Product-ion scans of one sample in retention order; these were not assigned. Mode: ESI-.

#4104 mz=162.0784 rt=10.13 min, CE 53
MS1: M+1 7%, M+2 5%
65.1530/0.545
71.3374/0.590
90.7519/0.597
91.9916/1.000
96.7821/0.649
141.3200/0.540

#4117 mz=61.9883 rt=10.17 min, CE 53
61.9884/1.000

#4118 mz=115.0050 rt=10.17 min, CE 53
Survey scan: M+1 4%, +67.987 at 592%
51.0873/0.175
58.1238/0.171
71.0141/1.000
74.4568/0.200
89.8024/0.176
103.0540/0.178

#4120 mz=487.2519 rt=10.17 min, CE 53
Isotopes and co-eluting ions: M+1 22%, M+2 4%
73.0411/0.419
83.0260/0.177
87.0570/0.172
91.9907/0.384
116.0730/0.308
129.1050/0.878
186.1258/0.490
225.1360/0.378
243.1468/0.206
487.2529/1.000

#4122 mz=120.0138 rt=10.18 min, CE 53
57.2011/0.952
57.6540/0.947
65.2599/0.968
108.8267/1.000

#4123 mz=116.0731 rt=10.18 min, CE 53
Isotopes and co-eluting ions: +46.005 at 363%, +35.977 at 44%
50.0484/0.218
58.6337/0.220
86.2996/0.236
90.8242/0.228
91.9894/0.437
116.0731/1.000

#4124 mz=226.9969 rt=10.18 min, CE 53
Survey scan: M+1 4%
64.9567/0.472
68.0759/0.408
91.9910/1.000
123.8331/0.529

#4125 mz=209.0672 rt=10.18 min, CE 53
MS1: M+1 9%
106.0226/0.877
170.0741/0.994
179.1062/1.000
194.0107/0.910

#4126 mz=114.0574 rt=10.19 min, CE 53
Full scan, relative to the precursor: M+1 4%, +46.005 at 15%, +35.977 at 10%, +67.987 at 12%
51.4540/0.168
53.1186/0.179
55.2347/0.215
69.9990/0.260
70.7846/0.216
71.0728/0.204
71.4831/0.193
114.0573/1.000

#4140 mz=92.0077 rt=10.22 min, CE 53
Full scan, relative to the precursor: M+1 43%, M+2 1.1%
50.0184/0.794
63.4054/0.808
67.7536/0.924
88.6856/1.000

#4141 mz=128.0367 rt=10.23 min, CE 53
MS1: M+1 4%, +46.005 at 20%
53.2189/0.044
54.8681/0.049
56.4588/0.046
73.3544/0.047
81.1387/0.056
86.7011/0.048
91.9902/0.076
94.4007/0.047
109.8066/0.052
128.0368/1.000

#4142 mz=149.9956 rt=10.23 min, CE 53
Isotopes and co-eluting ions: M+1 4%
50.2001/0.522
53.1208/0.483
68.1265/0.462
71.8820/0.613
80.5094/0.524
91.9887/1.000

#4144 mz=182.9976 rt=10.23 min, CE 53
68.9958/1.000
112.9871/0.232

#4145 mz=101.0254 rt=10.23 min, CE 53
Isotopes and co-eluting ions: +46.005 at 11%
51.3000/0.637
67.1316/0.643
73.5267/0.816
77.3034/0.728
78.1433/0.756
82.5848/0.812
83.5988/0.714
84.9518/1.000
87.6036/0.763

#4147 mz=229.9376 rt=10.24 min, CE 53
57.0443/0.142
68.9958/1.000
69.9993/0.338
75.8777/0.157
91.9898/0.323
93.9013/0.159
97.9325/0.429
112.9870/0.240
151.0341/0.149

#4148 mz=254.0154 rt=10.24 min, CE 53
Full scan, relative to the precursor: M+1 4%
61.9884/1.000
63.9432/0.071
91.9882/0.075
91.9930/0.158

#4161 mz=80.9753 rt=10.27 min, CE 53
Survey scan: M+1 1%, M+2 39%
72.0818/0.925
75.2234/1.000
77.1522/0.829

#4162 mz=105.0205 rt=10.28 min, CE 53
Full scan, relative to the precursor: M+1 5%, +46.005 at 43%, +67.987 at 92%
59.0138/0.537
72.9935/0.406
75.0093/0.278
91.9922/0.209
105.0206/1.000

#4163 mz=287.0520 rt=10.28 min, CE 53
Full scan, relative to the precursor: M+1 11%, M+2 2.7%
52.9907/0.092
61.9305/0.098
66.9149/0.106
91.9929/0.107
111.0214/1.000
125.1386/0.097

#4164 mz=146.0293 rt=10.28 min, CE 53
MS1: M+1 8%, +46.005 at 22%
50.6967/0.521
56.8019/0.597
75.2597/0.598
91.9911/1.000
104.1678/0.655
132.8172/0.618

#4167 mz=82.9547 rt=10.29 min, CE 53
56.6403/0.017
59.1502/0.016
62.5562/0.016
66.9592/0.153
77.8204/0.021
81.3746/0.019
82.9546/1.000

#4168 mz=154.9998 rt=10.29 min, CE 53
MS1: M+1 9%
55.0189/1.000
76.0287/0.334
80.9642/0.541
91.9886/0.465
91.9940/0.415
148.1071/0.374
155.0007/0.505

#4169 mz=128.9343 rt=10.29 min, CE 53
80.3871/0.233
84.9437/1.000
91.9912/0.414
100.4651/0.220

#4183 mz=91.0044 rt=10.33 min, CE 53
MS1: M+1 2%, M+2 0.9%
59.6998/1.000
64.5431/0.935
65.1266/0.917

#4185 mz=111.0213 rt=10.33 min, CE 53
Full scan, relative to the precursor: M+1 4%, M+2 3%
54.0069/0.056
78.9594/0.128
91.0472/0.058
91.9903/0.109
108.9249/0.079
111.0214/1.000

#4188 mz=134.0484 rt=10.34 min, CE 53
63.0006/0.179
72.0174/0.540
107.0376/0.445
116.0084/0.929
134.0486/1.000

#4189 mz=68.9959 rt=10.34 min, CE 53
55.0029/0.926
65.1813/0.998
65.2228/1.000

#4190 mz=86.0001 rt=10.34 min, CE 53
53.7095/0.153
64.6449/0.163
68.6135/0.154
86.0001/1.000

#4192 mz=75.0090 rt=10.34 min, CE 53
51.0454/0.118
58.3526/0.130
64.2667/0.150
72.3785/0.175
75.0090/1.000

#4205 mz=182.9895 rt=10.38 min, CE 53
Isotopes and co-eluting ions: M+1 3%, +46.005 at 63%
68.9959/1.000
112.9870/0.238

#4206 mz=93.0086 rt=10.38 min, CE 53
60.0710/0.870
72.9673/0.945
79.0357/1.000

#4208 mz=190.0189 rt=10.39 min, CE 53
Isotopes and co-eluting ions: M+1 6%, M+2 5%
61.9884/0.479
65.0741/0.489
69.6209/0.497
90.6875/0.495
112.0415/1.000

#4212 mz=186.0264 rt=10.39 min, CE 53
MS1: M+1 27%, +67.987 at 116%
62.6336/0.080
69.8640/0.075
74.6612/0.094
78.9594/1.000
79.5150/0.070
91.9910/0.317
128.3272/0.084
167.2631/0.087
167.4741/0.081

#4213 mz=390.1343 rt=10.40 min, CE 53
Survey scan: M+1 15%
58.8749/0.650
60.3100/0.593
91.9904/1.000
321.0263/0.747

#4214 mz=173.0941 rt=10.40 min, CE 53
91.9889/0.278
91.9938/0.351
120.1467/0.355
154.9490/1.000
173.0952/0.261

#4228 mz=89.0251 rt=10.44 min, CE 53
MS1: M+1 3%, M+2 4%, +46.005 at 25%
71.0141/0.022
82.8622/0.013
87.0093/0.018
89.0252/1.000

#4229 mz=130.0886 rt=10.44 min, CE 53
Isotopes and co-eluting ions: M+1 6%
57.0126/0.081
61.9883/0.123
88.0411/0.234
130.0888/1.000

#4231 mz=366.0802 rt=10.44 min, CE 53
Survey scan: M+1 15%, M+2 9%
58.0298/0.187
74.0251/0.277
91.9921/0.543
99.0575/0.333
128.0369/0.373
143.0475/0.593
176.8247/0.228
345.9144/0.227
366.0814/1.000

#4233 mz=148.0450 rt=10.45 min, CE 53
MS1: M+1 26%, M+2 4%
59.0139/0.749
61.9629/0.572
62.0820/0.513
72.0478/0.588
91.9907/1.000
134.0256/0.834

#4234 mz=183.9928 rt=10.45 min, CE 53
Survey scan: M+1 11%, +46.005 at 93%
50.9263/0.170
68.9959/1.000
69.9993/0.574
78.9661/0.215
78.9769/0.189

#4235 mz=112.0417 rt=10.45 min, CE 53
50.8000/0.804
55.1904/0.914
55.6375/0.787
68.0508/1.000
90.1580/0.941

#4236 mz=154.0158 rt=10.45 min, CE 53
60.1762/0.764
61.4461/0.765
77.4650/0.890
82.7005/0.849
121.0966/1.000
134.4200/0.881

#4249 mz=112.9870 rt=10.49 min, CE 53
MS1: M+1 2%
68.9959/1.000
112.9874/0.032

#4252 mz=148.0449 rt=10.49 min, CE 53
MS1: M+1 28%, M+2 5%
52.0405/0.410
53.0331/0.409
65.3075/0.435
66.4700/0.540
78.4468/0.494
84.3554/0.578
91.9912/1.000
95.2232/0.534
103.6692/0.439
120.4343/0.514

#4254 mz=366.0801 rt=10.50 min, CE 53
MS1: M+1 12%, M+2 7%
67.8818/0.646
84.8846/0.725
89.0749/0.755
91.9921/0.888
143.0476/1.000
300.1954/0.928
347.0989/0.938

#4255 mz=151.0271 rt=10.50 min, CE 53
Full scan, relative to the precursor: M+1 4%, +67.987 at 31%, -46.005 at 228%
56.6317/0.299
91.9890/0.451
124.5930/0.376
151.0275/1.000

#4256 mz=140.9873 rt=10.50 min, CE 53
55.9121/0.604
91.9892/0.876
91.9944/1.000
131.1358/0.625

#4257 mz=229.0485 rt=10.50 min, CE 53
68.9958/1.000
78.9595/0.085
112.9871/0.268
182.9896/0.064

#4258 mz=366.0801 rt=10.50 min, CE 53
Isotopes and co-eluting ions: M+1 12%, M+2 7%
80.0414/0.306
85.9604/0.295
91.9916/1.000
103.8518/0.293
113.9470/0.278
187.9991/0.444
201.1080/0.375
359.0655/0.318

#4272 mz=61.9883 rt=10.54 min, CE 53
61.9883/1.000

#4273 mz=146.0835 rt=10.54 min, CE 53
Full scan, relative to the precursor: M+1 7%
59.0139/1.000
63.9213/0.279
68.0579/0.448
73.9871/0.322
89.0530/0.410
91.9888/0.544

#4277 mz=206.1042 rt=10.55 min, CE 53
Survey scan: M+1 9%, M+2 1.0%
55.3563/0.820
56.2941/0.764
66.6247/0.803
154.0820/1.000

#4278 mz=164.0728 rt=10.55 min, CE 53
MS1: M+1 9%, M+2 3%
69.3405/0.494
69.5672/0.513
80.4142/0.564
91.9919/1.000
99.6898/0.619
101.1516/0.485
101.6945/0.523
105.0826/0.506
113.7408/0.525
151.6736/0.737

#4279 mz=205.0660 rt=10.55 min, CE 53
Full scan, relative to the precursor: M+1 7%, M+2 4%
50.0251/0.647
50.5672/0.640
61.3126/0.872
65.7085/0.889
70.6183/0.826
90.5337/0.908
112.6623/0.923
130.6244/0.936
157.0739/1.000

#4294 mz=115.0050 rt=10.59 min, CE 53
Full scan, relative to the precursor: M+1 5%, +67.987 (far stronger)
53.9735/0.363
57.8767/0.492
70.2567/0.403
71.0140/1.000

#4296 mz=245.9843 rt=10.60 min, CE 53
61.9883/1.000
91.9892/0.142
91.9945/0.111
104.9292/0.062

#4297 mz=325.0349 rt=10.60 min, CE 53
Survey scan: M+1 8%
70.9353/0.151
80.9657/1.000
91.9921/0.272
103.9046/0.146
111.0216/0.697
174.1543/0.140
325.0349/0.427

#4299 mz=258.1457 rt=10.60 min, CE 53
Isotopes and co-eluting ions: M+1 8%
90.0670/0.604
91.9882/0.696
91.9931/1.000
129.1056/0.880
258.1455/0.946

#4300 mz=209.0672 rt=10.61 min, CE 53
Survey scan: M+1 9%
82.9003/0.448
91.9882/0.624
91.9928/1.000
140.8988/0.464

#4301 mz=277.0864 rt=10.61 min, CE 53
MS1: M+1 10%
59.6992/0.714
71.5630/0.921
77.7407/0.875
78.2156/0.871
91.9908/1.000
128.8887/0.826
142.5151/0.960

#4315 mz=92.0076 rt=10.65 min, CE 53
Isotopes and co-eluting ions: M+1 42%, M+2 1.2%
59.8376/0.830
63.5868/0.824
71.0722/0.967
71.3996/0.979
83.3984/1.000

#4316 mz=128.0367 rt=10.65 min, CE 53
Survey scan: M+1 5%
68.6460/0.054
100.7696/0.050
103.7144/0.067
110.5506/0.049
128.0367/1.000

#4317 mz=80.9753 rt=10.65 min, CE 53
54.2604/1.000
58.4606/0.891
63.5133/0.828
65.9936/0.890
73.8135/0.959
74.1057/0.891
74.4614/0.899

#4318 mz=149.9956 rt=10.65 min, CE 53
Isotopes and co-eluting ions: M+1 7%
57.2153/0.897
60.9610/0.705
91.9891/0.835
129.2404/0.904
143.1054/1.000

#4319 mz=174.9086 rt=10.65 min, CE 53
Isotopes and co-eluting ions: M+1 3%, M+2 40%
52.9190/0.333
71.4913/0.356
85.6907/0.400
87.0095/1.000
125.0672/0.444

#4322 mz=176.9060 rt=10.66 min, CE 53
54.9690/1.000
63.9331/0.740
88.0399/0.840
88.1168/0.740

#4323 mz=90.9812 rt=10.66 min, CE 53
57.9647/0.930
58.8644/0.767
59.8197/0.838
61.1819/0.765
64.4237/0.751
72.6958/0.951
75.0338/1.000
86.0479/0.835

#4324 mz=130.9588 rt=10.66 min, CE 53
50.3873/0.828
58.0872/1.000
82.0524/0.989

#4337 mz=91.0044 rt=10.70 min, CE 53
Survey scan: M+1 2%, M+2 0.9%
54.4353/0.895
76.9352/1.000

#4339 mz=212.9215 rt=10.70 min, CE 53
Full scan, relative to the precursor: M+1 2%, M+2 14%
64.4262/0.740
67.3832/0.667
96.0008/1.000
133.9117/0.813
146.5153/0.805
154.7843/0.710
201.5285/0.712

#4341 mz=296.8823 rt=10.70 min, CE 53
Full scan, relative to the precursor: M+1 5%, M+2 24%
57.1878/0.775
57.5657/0.695
66.8113/0.696
71.5807/0.908
89.8540/0.922
91.9937/1.000
106.2738/0.820
115.3031/0.788
126.1867/0.863
134.2754/0.813

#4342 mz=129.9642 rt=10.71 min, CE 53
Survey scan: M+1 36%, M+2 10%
58.9257/0.577
63.0691/0.496
67.9588/0.539
91.9904/1.000

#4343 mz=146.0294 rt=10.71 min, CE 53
55.0758/0.398
59.0141/0.415
61.9884/0.974
68.9085/0.527
88.9194/0.446
91.9896/1.000
91.9942/0.499

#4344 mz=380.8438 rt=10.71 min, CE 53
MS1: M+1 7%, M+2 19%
53.0458/0.835
56.9702/0.757
116.1581/0.868
272.2239/0.943
330.6545/1.000
353.8989/0.898

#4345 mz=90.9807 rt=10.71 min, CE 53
52.4853/0.877
53.1257/0.801
62.9626/1.000
62.9660/0.874
72.1378/0.908
72.2315/0.788

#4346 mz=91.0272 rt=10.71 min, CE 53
74.4678/0.921
75.8980/1.000

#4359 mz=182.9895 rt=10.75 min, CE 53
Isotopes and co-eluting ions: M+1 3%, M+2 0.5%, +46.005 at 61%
68.9958/1.000
112.9871/0.234

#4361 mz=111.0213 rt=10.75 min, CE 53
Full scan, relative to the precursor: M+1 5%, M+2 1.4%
64.1557/0.068
65.1829/0.074
76.4662/0.077
91.9899/0.205
100.5509/0.075
111.0215/1.000

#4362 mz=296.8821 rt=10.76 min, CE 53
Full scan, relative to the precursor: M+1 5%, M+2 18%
55.0098/0.317
61.0448/0.453
62.0265/0.395
67.9115/0.369
76.0671/0.370
78.9381/0.336
91.9886/1.000
91.9948/0.649
121.0800/0.391
279.2242/0.393

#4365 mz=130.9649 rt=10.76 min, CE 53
51.1882/0.241
62.5328/0.222
81.4513/0.259
83.1724/0.246
91.9915/1.000

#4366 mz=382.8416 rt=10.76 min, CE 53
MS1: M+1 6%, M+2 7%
77.9606/0.656
91.9922/1.000
213.0214/0.672
375.8455/0.671

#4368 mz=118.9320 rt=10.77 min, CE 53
50.0258/0.732
54.4925/0.724
56.1130/0.713
62.5847/0.831
71.0231/1.000
91.9922/0.850

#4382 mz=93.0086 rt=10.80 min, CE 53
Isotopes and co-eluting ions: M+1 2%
51.0817/0.775
54.6391/0.690
58.5859/0.811
69.1464/1.000
69.4252/0.848

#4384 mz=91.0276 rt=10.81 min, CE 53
50.6896/0.972
70.4605/0.802
72.8421/0.817
86.7193/1.000

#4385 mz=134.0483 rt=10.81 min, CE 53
91.9929/0.673
107.0373/0.518
107.0971/0.224
134.0486/1.000

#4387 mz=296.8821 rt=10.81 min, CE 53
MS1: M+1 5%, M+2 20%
91.9903/1.000
103.4632/0.207
159.3799/0.214
178.2312/0.221
281.6789/0.233

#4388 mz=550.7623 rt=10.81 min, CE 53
114.8512/0.813
172.9226/0.880
180.0075/0.898
219.1725/1.000
280.0886/0.811

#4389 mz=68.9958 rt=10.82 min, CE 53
51.1226/0.790
53.2592/0.724
54.4899/0.814
54.7018/0.801
59.3903/0.762
61.0545/0.875
62.5044/0.789
62.8869/0.777
64.4720/1.000
66.9273/0.809

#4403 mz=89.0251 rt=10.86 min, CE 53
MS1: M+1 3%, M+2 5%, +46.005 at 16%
51.9023/0.017
54.0630/0.018
62.9531/0.019
71.0140/0.021
89.0251/1.000

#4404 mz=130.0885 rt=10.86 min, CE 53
52.9017/0.075
88.0414/0.104
91.9918/0.134
130.0887/1.000

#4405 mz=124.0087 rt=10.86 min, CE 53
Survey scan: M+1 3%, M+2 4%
79.9579/1.000
91.9935/0.022
124.0088/0.354

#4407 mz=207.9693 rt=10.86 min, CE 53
79.9578/1.000
91.9904/0.051
124.0088/0.349

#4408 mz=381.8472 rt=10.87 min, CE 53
74.9750/0.163
91.9915/1.000
134.9229/0.161
188.0625/0.166

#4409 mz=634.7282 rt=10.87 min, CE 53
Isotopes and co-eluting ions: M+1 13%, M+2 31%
54.9022/0.850
60.0021/0.673
91.9886/1.000
93.0212/0.885

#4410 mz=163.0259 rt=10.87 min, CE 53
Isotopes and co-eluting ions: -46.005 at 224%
52.5547/0.690
54.5895/0.788
62.5462/0.808
64.9923/1.000
69.1281/0.776
101.5271/0.865
158.8880/0.892

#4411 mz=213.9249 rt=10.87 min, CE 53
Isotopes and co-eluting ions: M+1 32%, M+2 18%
73.7540/0.686
78.4296/0.738
80.4904/0.740
91.9903/1.000
118.0943/0.828
130.6120/0.781
162.7162/0.812

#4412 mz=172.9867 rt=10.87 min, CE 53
57.0052/0.206
57.9991/0.225
69.9794/0.262
89.0252/1.000
93.9367/0.249
95.9996/0.248

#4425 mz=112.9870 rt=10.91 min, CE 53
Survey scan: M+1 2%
68.9959/1.000
73.6641/0.033
89.4989/0.031
112.9872/0.041

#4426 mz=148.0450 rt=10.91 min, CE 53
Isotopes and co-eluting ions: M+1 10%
51.0610/0.262
72.1030/0.322
76.8932/0.353
91.9904/1.000

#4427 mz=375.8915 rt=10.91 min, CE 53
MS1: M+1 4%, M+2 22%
79.9578/1.000
124.0088/0.404
207.9702/0.028

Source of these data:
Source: Mus musculus
MS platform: Thermo Q Exactive Orbitrap
Preparation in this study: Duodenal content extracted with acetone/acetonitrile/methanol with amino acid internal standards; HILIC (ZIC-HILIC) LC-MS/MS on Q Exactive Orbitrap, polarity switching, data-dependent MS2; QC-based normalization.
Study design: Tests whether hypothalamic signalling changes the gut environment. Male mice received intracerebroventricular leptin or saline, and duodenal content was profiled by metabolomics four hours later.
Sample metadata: time: 4 h after injection; treatment: vehicle (saline); material: duodenum intestinal content; sample source: Intestinal content
Data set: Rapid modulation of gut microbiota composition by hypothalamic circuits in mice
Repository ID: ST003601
